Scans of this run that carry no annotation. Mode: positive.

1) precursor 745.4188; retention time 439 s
#peak_mz;Rel. Int.
122.071;1
745.419;100

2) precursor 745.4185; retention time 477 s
#peak_mz;Rel. Int.
745.419;100

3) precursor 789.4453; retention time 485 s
#peak_mz;Rel. Int.
789.444;100

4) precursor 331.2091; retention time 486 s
#peak_mz;Rel. Int.
114.091;1
331.209;100

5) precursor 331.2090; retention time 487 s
#peak_mz;Rel. Int.
330.200;1
330.243;12
331.175;5
331.209;100
331.244;5

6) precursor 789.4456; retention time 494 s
#peak_mz;Rel. Int.
789.445;100

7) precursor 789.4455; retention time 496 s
#peak_mz;Rel. Int.
789.445;100

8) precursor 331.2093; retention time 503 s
#peak_mz;Rel. Int.
330.204;1
330.244;13
331.210;100
331.242;6

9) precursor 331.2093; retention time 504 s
#peak_mz;Rel. Int.
229.183;1
331.210;100

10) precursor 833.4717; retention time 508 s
#peak_mz;Rel. Int.
833.472;100

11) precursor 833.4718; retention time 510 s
#peak_mz;Rel. Int.
833.472;100

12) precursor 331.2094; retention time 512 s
#peak_mz;Rel. Int.
330.161;1
330.201;1
330.243;14
331.210;100
331.244;5

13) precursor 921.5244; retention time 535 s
#peak_mz;Rel. Int.
921.524;100

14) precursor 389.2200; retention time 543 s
#peak_mz;Rel. Int.
107.086;1
133.065;1
135.081;1
166.006;1
187.112;1
189.092;1
215.107;1
215.127;1
255.139;1
269.154;1
270.183;1
273.169;1
279.139;1
283.135;1
283.170;1
297.149;1
298.051;1
317.194;6
325.145;1
325.182;1
329.142;1
331.174;1
331.209;11
343.157;1
352.229;1
371.149;1
371.190;1
389.215;100

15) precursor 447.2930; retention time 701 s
#peak_mz;Rel. Int.
193.050;1
447.293;100

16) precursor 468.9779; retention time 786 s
#peak_mz;Rel. Int.
169.013;29
174.068;65
175.075;20
186.016;11
300.972;4
324.063;3
326.951;6
468.978;100

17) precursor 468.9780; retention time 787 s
#peak_mz;Rel. Int.
169.013;31
174.068;66
175.075;21
186.016;11
300.972;4
324.063;3
326.952;5
468.979;100

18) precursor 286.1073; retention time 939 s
#peak_mz;Rel. Int.
214.083;14
268.097;100

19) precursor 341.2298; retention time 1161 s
#peak_mz;Rel. Int.
95.085;1
107.085;1
121.101;1
133.101;1
149.023;1
157.101;1
201.091;1
267.209;1
281.153;1
281.189;1
296.290;1
309.147;1
309.186;1
323.200;1
339.175;1
341.230;100

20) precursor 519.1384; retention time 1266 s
#peak_mz;Rel. Int.
79.927;5
91.057;19
136.938;5
149.044;13
167.055;35
182.838;5
190.069;9
225.041;6
239.093;7
254.044;5
281.051;10
299.062;100
344.975;25
359.025;6
404.841;5
445.983;8
501.350;9

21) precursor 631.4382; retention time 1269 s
#peak_mz;Rel. Int.
61.068;12
71.077;16
83.085;14
88.900;13
93.926;13
95.886;13
111.080;22
129.054;30
147.008;16
157.085;22
168.857;15
175.097;62
182.236;13
213.112;100
214.981;13
231.120;14
260.019;14
284.693;14
352.116;15
464.211;13
464.275;13
469.348;31
475.296;15
505.977;13
506.048;14
631.436;30

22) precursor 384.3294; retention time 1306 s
#peak_mz;Rel. Int.
66.891;6
81.070;6
85.020;6
103.853;6
109.101;7
110.145;6
113.060;7
123.039;6
268.307;7
303.856;6
319.300;13
323.067;6
335.415;6
374.703;6
384.328;100

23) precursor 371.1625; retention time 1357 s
#peak_mz;Rel. Int.
69.921;2
89.060;7
91.057;4
92.968;3
97.963;3
228.136;3
249.040;3
255.084;8
275.218;3
313.009;3
319.159;3
329.193;9
359.999;4
371.164;100

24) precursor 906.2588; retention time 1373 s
#peak_mz;Rel. Int.
91.057;43
149.045;19
167.055;58
221.085;14
225.043;45
227.022;12
239.095;74
268.978;11
281.051;10
283.028;6
285.010;32
286.988;10
299.062;78
303.020;13
341.017;5
342.995;10
344.975;22
355.070;24
359.029;100
418.995;18

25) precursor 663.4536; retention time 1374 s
#peak_mz;Rel. Int.
327.077;4
383.141;27
439.203;78
495.265;100
551.328;6

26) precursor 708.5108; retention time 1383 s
#peak_mz;Rel. Int.
236.150;4
383.140;8
439.203;31
495.266;100
551.329;19

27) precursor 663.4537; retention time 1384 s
#peak_mz;Rel. Int.
383.141;27
439.203;80
495.266;100
551.328;6

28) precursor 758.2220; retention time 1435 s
#peak_mz;Rel. Int.
73.046;5
91.057;39
114.073;9
149.045;22
167.055;60
221.083;9
225.043;20
239.095;34
268.978;9
281.050;10
285.009;10
286.988;6
299.062;100
303.017;8
342.994;6
344.977;31
355.068;9
359.029;60
415.032;8
418.993;5

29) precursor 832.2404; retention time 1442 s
#peak_mz;Rel. Int.
91.057;31
97.015;5
114.074;7
149.045;19
156.039;5
167.055;54
221.085;13
225.042;31
227.022;8
239.095;62
268.979;15
281.051;13
283.031;8
285.010;30
286.991;7
299.062;100
303.020;18
344.977;28
347.319;5
355.071;32
359.029;45
394.982;4
415.039;4
418.995;18
452.309;4
616.660;5
630.897;4
693.568;5
712.710;4
765.929;5
828.230;5

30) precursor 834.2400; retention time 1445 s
#peak_mz;Rel. Int.
70.036;6
89.060;6
91.057;51
149.044;17
167.055;65
168.055;12
221.083;19
225.043;29
226.043;7
227.020;11
227.040;12
229.920;6
239.095;63
240.094;15
241.091;17
268.978;13
285.009;30
286.007;11
287.004;11
299.062;100
300.062;33
301.060;41
303.019;19
304.015;6
344.975;21
345.975;15
346.971;10
355.070;28
356.069;16
357.065;11
358.987;7
359.027;31
360.026;14
361.023;22
420.992;7
672.691;7

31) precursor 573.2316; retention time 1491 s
#peak_mz;Rel. Int.
198.965;4
270.986;33
288.996;3
345.023;7
527.115;2
573.231;100

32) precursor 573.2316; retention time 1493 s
#peak_mz;Rel. Int.
118.068;5
152.018;4
165.824;5
185.024;5
237.852;6
270.987;31
335.699;5
345.025;8
438.690;5
440.050;5
463.700;5
527.119;5
546.559;5
550.502;5
555.107;12
573.231;100

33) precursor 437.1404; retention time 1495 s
#peak_mz;Rel. Int.
116.972;13
189.020;9
190.016;9
191.037;55
193.015;14
204.030;9
205.017;9
205.052;23
207.032;37
208.041;12
217.053;15
218.060;19
219.068;42
221.047;7
231.070;24
232.076;69
233.084;100
245.085;13
246.091;80
247.099;20
249.078;11
260.107;8
273.116;21
274.123;20
286.991;11
311.026;11
311.151;13
313.041;8
325.040;6
334.168;53
352.179;6
353.073;8
409.120;18
414.125;26
432.136;58
437.143;9

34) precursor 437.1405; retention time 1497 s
#peak_mz;Rel. Int.
116.972;13
189.020;8
190.017;11
191.036;52
193.016;17
205.017;10
205.052;24
207.031;42
208.039;12
217.053;15
218.060;36
219.068;79
221.048;12
231.069;38
232.076;100
233.083;99
235.062;9
245.085;13
246.091;72
247.098;19
249.078;18
260.108;11
273.115;24
274.123;26
286.991;13
297.009;9
311.025;20
312.032;8
313.040;13
325.039;9
334.168;46
353.070;13
409.118;30
414.125;30
432.135;69
437.139;9

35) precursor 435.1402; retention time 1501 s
#peak_mz;Rel. Int.
91.054;4
267.083;6
269.098;6
351.072;7
367.065;11
369.081;30
387.092;6
389.107;30
407.118;100
412.123;29
430.133;21
435.137;4

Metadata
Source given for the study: environmental samples
Instrument: Q Exactive
Preparation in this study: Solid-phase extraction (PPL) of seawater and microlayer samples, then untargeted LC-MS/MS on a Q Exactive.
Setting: seaspray mesocosm
Extract: solid-phase extraction (PPL)
Material: dissolved organic matter
Study: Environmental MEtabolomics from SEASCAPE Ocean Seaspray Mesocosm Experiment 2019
